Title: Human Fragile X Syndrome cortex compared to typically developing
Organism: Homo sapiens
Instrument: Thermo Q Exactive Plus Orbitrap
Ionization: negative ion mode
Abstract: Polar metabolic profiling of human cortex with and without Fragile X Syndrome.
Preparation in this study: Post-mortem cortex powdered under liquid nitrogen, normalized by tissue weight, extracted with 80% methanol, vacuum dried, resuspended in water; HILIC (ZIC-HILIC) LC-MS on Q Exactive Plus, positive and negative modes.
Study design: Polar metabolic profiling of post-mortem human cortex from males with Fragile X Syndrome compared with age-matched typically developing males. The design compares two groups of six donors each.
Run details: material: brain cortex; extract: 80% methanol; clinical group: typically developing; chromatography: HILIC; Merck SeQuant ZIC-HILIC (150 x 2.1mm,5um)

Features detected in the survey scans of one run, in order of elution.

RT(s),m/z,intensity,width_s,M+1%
758,685.098,7.7e4,13,-
758,128.526,5.2e4,20,-
758,533.174,4.7e4,14,33
758,322.067,3.5e5,16,11
758,663.116,2.2e5,12,21
758,447.942,1.1e5,16,-
758,461.990,6.8e4,20,27
758,328.048,6.2e4,16,18
758,488.137,5.8e4,14,-
758,440.009,5.8e4,19,22
758,480.093,4.2e4,15,-
758,510.118,3.9e4,16,37
759,88.039,3.3e5,38,-
759,115.075,2.8e5,96,-
759,143.107,2.5e5,23,-
759,304.056,2.4e5,16,12
759,440.021,1.1e5,22,-
759,424.036,1.1e5,17,-
759,173.008,9.2e4,19,-
759,502.014,8.0e4,16,-
759,380.029,4.3e4,14,-
759,362.019,3.7e4,16,-
760,111.027,5.9e4,17,-
760,175.062,5.5e4,12,-
760,342.032,4.7e4,25,-
760,185.077,4.0e4,23,-
761,331.183,4.2e4,22,-
761,320.037,3.8e4,16,-
761,302.029,3.7e4,12,-
762,146.101,2.8e5,20,-
762,146.045,1.3e5,29,-
762,131.035,8.6e4,6,-
762,203.088,7.6e4,32,23
762,147.067,6.0e4,7,-
762,144.056,4.6e4,9,-
763,121.028,3.0e5,9,-
763,165.018,1.1e5,42,-
763,80.964,7.0e4,89,-
763,238.128,4.9e4,144,-
765,265.057,1.1e5,29,8
766,209.009,1.1e5,25,-
766,185.090,8.0e4,29,-
768,243.081,4.0e4,15,-
769,319.064,2.5e5,19,-
771,313.186,1.7e5,12,13
771,287.039,3.7e4,13,-
772,83.024,2.0e5,15,-
772,145.051,1.9e5,15,-
772,148.051,1.6e5,15,-
772,122.035,1.6e5,7,-
772,90.970,1.5e5,10,-
772,91.029,1.4e5,15,-
772,134.035,1.4e5,15,-
772,163.062,1.3e5,9,-
772,131.081,1.1e5,6,-
772,136.051,1.1e5,15,-
772,105.045,1.0e5,7,-
772,92.024,9.9e4,15,-
772,157.051,9.6e4,15,-
772,130.040,9.5e4,17,-
772,133.051,9.4e4,9,-
772,118.040,9.2e4,13,-
772,175.062,8.2e4,7,-
772,107.024,8.2e4,7,-
772,208.934,7.7e4,20,-
772,119.024,6.6e4,6,-
772,189.077,6.3e4,7,-
772,137.035,6.1e4,7,-
772,186.078,5.9e4,15,-
772,160.051,5.9e4,7,-
772,125.035,5.7e4,13,-
772,149.046,5.6e4,6,-
772,146.071,5.3e4,4,-
772,187.062,5.1e4,13,-
772,177.077,5.1e4,6,-
772,93.008,4.8e4,6,-
772,146.035,4.6e4,6,-
772,133.040,4.3e4,6,-
772,144.056,4.1e4,6,-
772,173.046,4.1e4,13,-
772,202.073,4.1e4,6,-
772,152.046,4.0e4,6,-
772,150.030,3.8e4,6,-
772,228.089,3.7e4,3,-
774,122.966,5.5e4,23,-
775,176.941,4.0e4,17,-
775,313.931,3.7e4,16,-
776,121.028,2.7e5,17,-
776,158.943,4.1e4,16,-
778,140.964,4.8e4,25,-
778,180.957,4.5e4,19,-
779,120.011,4.9e4,105,-
779,124.006,4.4e4,55,-
781,341.192,6.2e4,16,11
782,174.961,3.6e4,48,-
784,315.045,4.1e4,39,-
785,173.095,4.7e4,10,-
787,213.084,9.9e4,27,-
788,253.077,6.8e4,34,-
788,233.924,5.3e4,114,-
789,107.035,3.6e5,6,-
789,132.085,1.7e5,23,16
791,156.077,3.1e5,23,-
791,154.061,2.2e5,36,-
791,174.101,1.4e5,23,-
791,565.294,5.9e4,17,-
791,201.077,4.7e4,14,-
791,172.062,4.4e4,6,-
791,196.057,4.4e4,29,-
791,489.158,4.4e4,22,-
791,239.115,4.0e4,29,-
792,271.081,6.9e4,23,-
792,229.062,5.6e4,29,-
792,384.192,4.3e4,23,14
792,619.305,4.1e4,16,35
792,695.440,4.1e4,12,31
794,347.216,1.8e5,16,-
794,521.328,1.7e5,14,20
794,347.070,5.0e4,19,-
794,391.168,4.7e4,20,20
795,116.070,3.8e5,16,-
795,83.024,3.6e5,7,-
795,143.107,2.5e5,4,13
795,122.035,2.4e5,6,-
795,148.051,2.3e5,7,-
795,121.040,2.3e5,64,-
795,293.063,1.7e5,30,-
795,92.024,1.5e5,7,-
795,133.051,1.3e5,7,-
795,108.019,1.2e5,22,-
795,107.024,1.2e5,6,-
795,124.050,1.2e5,7,-
795,150.066,1.1e5,22,-
795,82.040,1.0e5,9,-
795,149.046,1.0e5,6,-
795,95.024,9.5e4,13,-
795,137.035,9.1e4,14,-
795,391.180,9.0e4,22,13
795,110.035,9.0e4,13,-
795,93.008,8.5e4,6,-
795,160.051,8.0e4,6,-
795,177.077,7.1e4,6,-
795,119.024,6.9e4,10,-
795,216.089,6.2e4,10,-
795,173.096,5.7e4,12,-
795,131.089,5.6e4,10,-
795,166.061,5.5e4,6,-
795,173.046,5.4e4,4,-
795,133.040,5.2e4,16,-
795,94.029,5.1e4,54,-
795,113.034,4.7e4,19,-
795,139.050,4.6e4,6,-
795,228.089,4.6e4,3,-
795,145.061,4.5e4,49,-
795,114.018,4.2e4,20,-
795,110.023,4.1e4,20,-
795,445.193,4.1e4,19,-
795,100.039,3.9e4,39,-
795,543.296,3.7e4,16,40
796,385.173,4.8e4,18,9
797,121.028,2.8e5,13,-
797,138.066,4.3e4,13,-
798,178.059,2.9e5,30,7
798,211.060,7.2e4,26,-
800,155.946,1.1e5,130,-
801,454.251,4.8e4,20,-
802,173.957,2.1e5,133,-
802,131.035,1.3e5,6,-
802,235.079,1.2e5,36,4
802,146.035,4.5e4,6,-
804,174.954,1.4e5,118,-
805,301.051,4.1e4,39,-
807,232.924,3.3e5,115,-
807,234.921,3.9e4,29,-
808,86.023,4.2e4,22,-
810,132.056,3.4e5,12,6
810,145.051,2.6e5,7,-
810,143.107,2.5e5,23,-
810,148.051,2.0e5,6,-
810,136.051,1.8e5,7,-
810,91.029,1.8e5,7,-
810,120.056,1.6e5,7,-
810,163.062,1.4e5,9,-
810,130.040,1.4e5,7,-
810,134.035,1.4e5,7,-
810,171.067,1.3e5,9,-
810,121.051,1.3e5,9,-
810,118.040,1.3e5,7,-
810,157.051,1.2e5,7,-
810,107.024,1.1e5,6,-
810,162.066,1.1e5,6,-
810,175.062,8.9e4,6,-
810,160.051,8.4e4,6,-
810,189.077,8.4e4,7,-
810,147.067,8.4e4,6,-
810,186.078,8.3e4,7,-
810,202.073,7.0e4,6,-
810,216.089,6.6e4,6,-
810,119.024,6.6e4,6,-
810,144.056,6.5e4,6,-
810,190.073,5.5e4,6,-
810,198.078,5.0e4,6,-
810,135.030,4.7e4,9,-
810,133.040,4.7e4,6,-
810,146.071,4.1e4,6,-
810,201.077,4.0e4,9,-
810,152.046,4.0e4,6,-
810,188.057,3.9e4,6,-
810,139.050,3.9e4,6,-
810,127.050,3.8e4,12,-
810,205.072,3.7e4,9,-
810,166.061,3.6e4,6,-
811,116.070,3.9e5,58,-
811,88.039,3.1e5,44,-
811,90.026,1.5e5,60,-
811,187.062,6.6e4,7,-
813,131.035,1.5e5,4,-
818,78.958,3.3e5,7,-
818,435.045,9.3e4,16,16
820,96.968,3.7e5,9,-
820,292.892,7.3e4,121,-
820,162.959,6.5e4,19,-
820,310.902,4.5e4,75,-
821,166.053,2.9e5,81,-
821,145.051,1.5e5,13,-
821,93.008,3.8e4,12,-
823,131.035,1.3e5,6,-
823,202.073,4.7e4,16,-
823,146.035,4.7e4,12,-
823,198.078,4.1e4,16,-
827,78.958,3.2e5,12,-
827,115.075,2.9e5,83,5
827,131.035,8.0e4,6,-
827,286.912,5.9e4,25,-
827,160.051,4.6e4,10,-
827,173.046,3.6e4,7,-
829,94.992,1.3e5,32,-
830,198.923,4.6e4,86,-
832,196.928,4.2e4,54,-
833,88.039,2.6e5,7,-
833,208.934,9.4e4,108,-
836,78.958,3.1e5,7,-
836,143.107,2.7e5,7,-
836,129.091,1.8e5,205,-
836,224.915,4.5e4,115,-
840,303.204,5.4e4,47,-
842,114.932,4.1e4,18,-
842,639.363,3.7e4,6,-
843,123.044,1.5e5,51,13
843,162.960,9.6e4,50,-
845,125.034,5.6e4,9,-
846,138.066,4.4e4,7,-
852,210.931,4.1e4,82,-
854,132.056,3.4e5,12,-
854,145.051,3.0e5,6,-
854,83.024,2.7e5,7,-
854,148.051,2.4e5,6,-
854,131.035,2.0e5,10,-
854,122.035,2.0e5,10,-
854,134.035,2.0e5,9,-
854,91.029,1.9e5,12,-
854,121.040,1.8e5,53,-
854,121.051,1.8e5,10,-
854,120.056,1.8e5,9,-
854,163.062,1.7e5,12,-
854,136.051,1.5e5,12,-
854,92.024,1.5e5,12,-
854,130.040,1.4e5,10,-
854,171.067,1.4e5,12,-
854,133.051,1.4e5,10,-
854,118.040,1.3e5,12,-
854,157.051,1.2e5,12,-
854,108.019,1.2e5,22,-
854,105.045,1.2e5,19,-
854,150.066,1.1e5,12,-
854,147.067,1.0e5,12,-
854,107.024,1.0e5,10,-
854,162.066,9.8e4,10,-
854,175.062,9.8e4,12,-
854,123.055,9.4e4,12,-
854,137.035,8.9e4,9,-
854,189.077,8.8e4,6,-
854,186.078,8.5e4,10,-
854,202.073,8.5e4,9,-
854,95.024,8.4e4,10,-
854,110.035,8.2e4,12,-
854,149.046,7.8e4,7,-
854,187.062,7.5e4,9,-
854,172.062,7.5e4,10,-
854,119.024,7.1e4,10,-
854,161.046,7.0e4,6,-
854,173.046,6.6e4,6,-
854,160.051,6.5e4,10,-
854,177.077,6.4e4,12,-
854,144.056,6.4e4,7,-
854,164.046,5.8e4,10,-
854,93.008,5.5e4,9,-
854,198.078,5.5e4,7,-
854,146.035,5.5e4,12,-
854,135.055,5.2e4,10,-
854,86.023,5.1e4,12,-
854,216.089,5.1e4,7,-
854,152.046,5.0e4,13,-
854,133.040,4.8e4,18,-
854,134.071,4.5e4,9,-
854,201.077,4.4e4,10,-
854,135.030,4.3e4,12,-
854,116.024,4.2e4,9,-
854,205.073,4.1e4,7,-
854,174.066,4.1e4,7,-
854,190.073,4.1e4,10,-
854,158.046,4.0e4,9,-
854,120.019,4.0e4,9,-
854,123.019,3.9e4,6,-
854,113.034,3.9e4,9,-
854,166.061,3.9e4,12,-
854,214.073,3.8e4,9,-
854,146.071,3.8e4,18,-
854,108.055,3.8e4,10,-
854,210.078,3.8e4,10,-
854,151.050,3.7e4,10,-
854,99.019,3.7e4,7,-
854,200.057,3.7e4,4,-
855,116.927,2.8e5,9,-
855,90.970,1.8e5,99,-
856,235.953,4.5e4,76,-
859,109.040,2.7e5,4,-
859,94.992,1.5e5,31,-
862,166.053,3.3e5,25,-
865,313.931,4.8e4,74,-
868,143.107,2.3e5,19,-
868,131.035,1.0e5,6,-
868,148.952,4.1e4,10,-
871,254.982,1.5e5,17,-
873,145.051,1.9e5,26,-
873,94.992,1.8e5,25,-
873,149.046,4.8e4,15,-
873,173.046,4.4e4,28,-
873,116.024,3.7e4,12,-
873,201.077,3.7e4,16,-
877,116.070,2.9e5,23,-
878,88.039,2.7e5,48,-
878,90.970,1.7e5,9,-
878,202.073,4.5e4,28,-
880,121.040,1.7e5,13,-
886,160.051,5.6e4,28,-
887,74.992,1.6e5,136,-
887,131.035,8.8e4,6,-
887,146.035,4.6e4,15,-
889,121.028,2.8e5,34,-
892,166.053,3.5e5,12,-
892,121.040,1.7e5,15,-
894,143.107,2.5e5,13,-
899,121.028,2.9e5,15,-
899,96.968,2.5e5,31,-
899,129.091,1.8e5,13,10
900,115.075,2.8e5,31,-
900,143.107,2.7e5,10,-
900,116.070,2.5e5,6,-
900,123.044,1.7e5,13,-
902,94.992,1.9e5,12,-
903,109.039,2.6e5,34,-
903,131.035,1.1e5,6,-
903,93.008,4.9e4,12,-
905,166.053,3.5e5,20,-
905,88.039,2.5e5,13,-
908,107.024,4.8e4,16,-
909,131.035,1.0e5,10,-
909,162.066,7.0e4,12,-
909,119.024,5.4e4,4,-
909,216.089,4.1e4,10,-
911,116.070,2.1e5,6,-
913,94.992,2.1e5,10,-
915,116.070,2.2e5,7,-
919,83.024,2.2e5,10,-
919,95.024,9.6e4,28,-
919,150.066,8.8e4,13,-
922,121.028,2.7e5,23,9
924,94.992,2.2e5,6,-
924,74.992,1.6e5,42,-
925,132.056,3.1e5,15,-
925,148.051,2.3e5,12,-
925,131.035,1.9e5,7,-
925,124.051,1.0e5,20,-
925,82.040,9.4e4,18,-
925,125.035,8.7e4,13,-
925,137.035,8.5e4,26,-
925,81.044,8.3e4,35,-
925,152.046,6.4e4,16,-
925,201.077,6.1e4,7,-
925,96.008,6.1e4,34,-
925,99.019,6.0e4,18,-
925,139.050,5.9e4,15,-
925,135.030,5.5e4,22,-
925,166.061,5.0e4,18,-
925,123.019,4.9e4,15,-
925,188.057,4.3e4,6,-
927,90.970,2.1e5,76,-
928,116.071,2.8e5,10,-
928,143.107,2.6e5,32,-
